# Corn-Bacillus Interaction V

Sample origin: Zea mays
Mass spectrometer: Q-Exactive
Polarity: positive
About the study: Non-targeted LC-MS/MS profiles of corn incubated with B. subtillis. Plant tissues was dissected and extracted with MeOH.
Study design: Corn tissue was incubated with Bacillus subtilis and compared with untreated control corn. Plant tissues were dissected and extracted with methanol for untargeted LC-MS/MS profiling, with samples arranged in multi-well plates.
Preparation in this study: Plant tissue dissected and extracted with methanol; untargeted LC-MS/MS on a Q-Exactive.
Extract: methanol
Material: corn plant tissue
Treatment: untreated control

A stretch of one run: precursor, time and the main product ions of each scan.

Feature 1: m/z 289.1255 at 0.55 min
[84.0454 : 7, 84.9606 : 8, 86.0965 : 45, 127.0390 : 46, 143.1195 : 9, 173.1285 : 27, 181.0972 : 81, 185.1674 : 7, 187.1472 : 10, 222.0473 : 9, 245.0953 : 34, 248.9003 : 11, 267.8873 : 9, 289.1253 : 100]

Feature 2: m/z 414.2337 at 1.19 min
[86.0974 : 13, 122.0281 : 4, 130.0516 : 10, 133.0623 : 3, 140.0683 : 39, 143.1195 : 4, 147.0785 : 39, 199.0073 : 3, 224.2318 : 2, 227.1049 : 5, 244.1063 : 5, 244.1290 : 100, 245.1358 : 12]

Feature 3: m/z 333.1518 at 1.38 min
[84.0451 : 1, 86.0970 : 5, 102.0556 : 1, 171.1017 : 2, 333.1515 : 100]

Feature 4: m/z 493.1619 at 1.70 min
[124.0874 : 16, 147.0451 : 5, 204.1057 : 4, 205.0506 : 4, 269.0488 : 10, 271.0984 : 4, 289.1110 : 4, 297.0445 : 10, 366.1046 : 13, 394.0927 : 19, 412.1102 : 13, 447.1626 : 11, 465.1718 : 4, 493.1625 : 100]

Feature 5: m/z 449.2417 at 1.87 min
[138.0566 : 3, 143.1181 : 4, 166.0500 : 6, 182.0835 : 2, 187.1082 : 4, 248.1528 : 3, 279.1336 : 47, 280.1367 : 7, 287.0102 : 3, 287.0546 : 100, 288.0580 : 19, 289.0650 : 2]

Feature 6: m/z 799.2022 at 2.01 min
[185.0421 : 75, 186.0457 : 5, 191.0552 : 12, 203.0526 : 17, 209.9850 : 3, 231.0475 : 45, 232.0513 : 4, 246.0405 : 3, 396.0906 : 14, 426.0468 : 4, 426.1007 : 100, 427.1044 : 22, 477.0732 : 3, 495.0827 : 5]

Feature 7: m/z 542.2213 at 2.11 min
[86.0965 : 24, 97.0291 : 4, 102.0562 : 7, 135.0442 : 25, 149.0601 : 16, 161.0622 : 9, 167.0704 : 42, 168.0756 : 3, 181.0860 : 36, 193.0879 : 4, 197.0918 : 13, 211.0967 : 100, 212.1036 : 11, 326.1402 : 8]

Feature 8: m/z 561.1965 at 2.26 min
[86.0974 : 8, 95.0110 : 3, 113.0219 : 4, 136.0772 : 2, 177.0562 : 2, 183.1515 : 10, 185.0447 : 8, 201.0392 : 2, 202.0627 : 7, 211.1473 : 4, 280.1322 : 3, 300.1954 : 6, 331.2904 : 2, 561.1946 : 100]

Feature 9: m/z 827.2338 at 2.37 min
[96.0182 : 14, 97.0260 : 14, 113.0209 : 19, 127.0366 : 16, 157.0473 : 19, 169.0472 : 26, 185.0421 : 37, 230.0424 : 14, 231.0475 : 30, 246.0371 : 27, 379.0874 : 38, 409.0980 : 100, 410.1029 : 30, 440.1163 : 24]

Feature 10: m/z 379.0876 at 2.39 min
[83.0106 : 21, 95.0104 : 53, 96.0183 : 43, 97.0261 : 56, 113.0209 : 55, 125.0210 : 37, 127.0366 : 45, 128.0446 : 12, 139.0367 : 12, 141.0522 : 57, 157.0473 : 48, 169.0472 : 100, 203.0524 : 19, 379.0887 : 20]

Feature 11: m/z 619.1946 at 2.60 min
[86.0971 : 3, 185.0442 : 5, 201.0373 : 12, 215.1420 : 3, 217.1340 : 26, 218.1399 : 7, 231.0636 : 4, 232.0741 : 6, 245.1317 : 5, 259.0791 : 6, 287.0258 : 5, 287.0546 : 100, 409.1163 : 3, 619.1990 : 21]

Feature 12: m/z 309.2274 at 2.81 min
[86.0973 : 13, 95.0863 : 4, 99.0814 : 3, 115.0762 : 3, 116.0713 : 4, 117.0911 : 100, 118.0953 : 4, 147.0453 : 5, 149.0249 : 3, 175.1332 : 18, 233.1767 : 3, 251.1097 : 5, 286.9345 : 3, 309.2295 : 5]

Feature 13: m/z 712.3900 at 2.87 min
[86.0965 : 92, 102.0560 : 35, 130.0511 : 9, 133.0621 : 7, 213.0899 : 7, 229.1572 : 7, 230.1137 : 100, 271.1282 : 53, 301.0747 : 5, 347.0806 : 16, 356.2220 : 14, 384.2143 : 57, 385.2202 : 14, 483.2876 : 7]

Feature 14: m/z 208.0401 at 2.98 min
[84.9598 : 100, 102.9703 : 20, 120.9809 : 8, 125.9863 : 19, 143.9969 : 45, 149.0599 : 7, 162.0075 : 5, 166.0500 : 12]

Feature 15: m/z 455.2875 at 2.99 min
[86.0965 : 41, 169.1361 : 5, 191.1456 : 2, 215.1394 : 100, 216.1428 : 12, 232.0733 : 3, 413.2721 : 3]

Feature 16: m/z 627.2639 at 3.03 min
[86.0969 : 4, 229.1574 : 3, 244.1316 : 3, 273.1684 : 19, 282.1783 : 3, 345.1960 : 12, 575.5651 : 3, 627.2627 : 100]

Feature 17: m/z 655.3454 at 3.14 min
[98.0600 : 15, 126.0548 : 17, 127.0881 : 11, 155.0816 : 41, 183.1520 : 11, 229.1547 : 100, 230.1585 : 14, 245.1323 : 11, 273.1270 : 8, 286.1752 : 17, 365.2227 : 4, 383.1845 : 5, 383.2288 : 89, 384.2325 : 18]

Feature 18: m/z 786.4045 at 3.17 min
[86.0972 : 18, 125.0010 : 6, 184.0734 : 78, 185.0786 : 6, 186.0817 : 6, 199.1076 : 34, 217.1374 : 25, 227.1026 : 65, 229.1214 : 17, 245.1323 : 5, 296.1635 : 9, 344.1816 : 100, 345.1894 : 17, 588.3130 : 16]

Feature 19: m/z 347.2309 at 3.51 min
[80.9489 : 19, 90.9773 : 6, 110.0604 : 3, 338.7674 : 4, 347.2310 : 100]

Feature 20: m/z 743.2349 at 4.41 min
[81.0700 : 10, 119.0491 : 15, 147.0442 : 100, 148.0473 : 11, 167.0706 : 28, 181.0497 : 23, 201.0572 : 7, 233.0814 : 10, 261.0805 : 6, 387.1444 : 20, 415.1396 : 19, 416.1481 : 6, 601.5179 : 13, 602.5250 : 10]

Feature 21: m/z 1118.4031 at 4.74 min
[119.0490 : 13, 147.0441 : 100, 148.0492 : 9, 167.0723 : 10, 245.0582 : 5, 245.0808 : 83, 246.0879 : 7, 307.1002 : 7, 335.0941 : 4, 339.1294 : 8, 367.1183 : 11, 399.1441 : 19, 417.1613 : 9, 563.1924 : 14]

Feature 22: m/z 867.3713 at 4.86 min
[86.0971 : 7, 113.0670 : 3, 140.0680 : 29, 206.2236 : 4, 220.1754 : 4, 437.1977 : 11, 453.1666 : 100, 454.1711 : 30, 455.1772 : 8, 502.3330 : 5, 503.3454 : 5]

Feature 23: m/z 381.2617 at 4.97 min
[381.1313 : 15, 381.2612 : 100]

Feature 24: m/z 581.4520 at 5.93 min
[85.1021 : 21, 87.0451 : 20, 89.0598 : 100, 103.0400 : 18, 131.1082 : 18, 236.1284 : 99, 237.1335 : 12, 238.1073 : 42, 254.1386 : 84, 255.1458 : 15, 257.2480 : 25, 282.2837 : 27, 315.2947 : 13, 447.3561 : 14]

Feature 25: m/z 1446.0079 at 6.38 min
[81.0708 : 8, 86.0974 : 10, 95.0866 : 8, 134.9818 : 41, 184.0734 : 100, 185.0777 : 10, 601.5264 : 5, 621.4869 : 25, 622.4890 : 17, 623.5003 : 15, 733.4814 : 18, 734.4831 : 15, 735.4921 : 12, 736.5328 : 30]

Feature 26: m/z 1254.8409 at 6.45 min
[163.0413 : 11, 163.1136 : 3, 203.1069 : 16, 205.1250 : 3, 217.1612 : 4, 219.1022 : 27, 219.1746 : 21, 220.1083 : 4, 233.9839 : 2, 259.1444 : 5, 259.1693 : 100, 260.1729 : 20, 301.3344 : 2, 415.1744 : 2]

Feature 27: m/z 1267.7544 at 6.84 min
[92.9818 : 5, 118.9767 : 6, 219.1742 : 100, 220.1802 : 7, 626.5336 : 6, 673.6339 : 7, 981.3268 : 7, 1199.7762 : 52, 1200.7762 : 58]

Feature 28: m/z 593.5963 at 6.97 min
[282.2836 : 2, 309.3258 : 39, 310.3088 : 100, 311.3126 : 24, 313.2790 : 2, 327.3365 : 29, 328.3458 : 7, 593.6014 : 9]
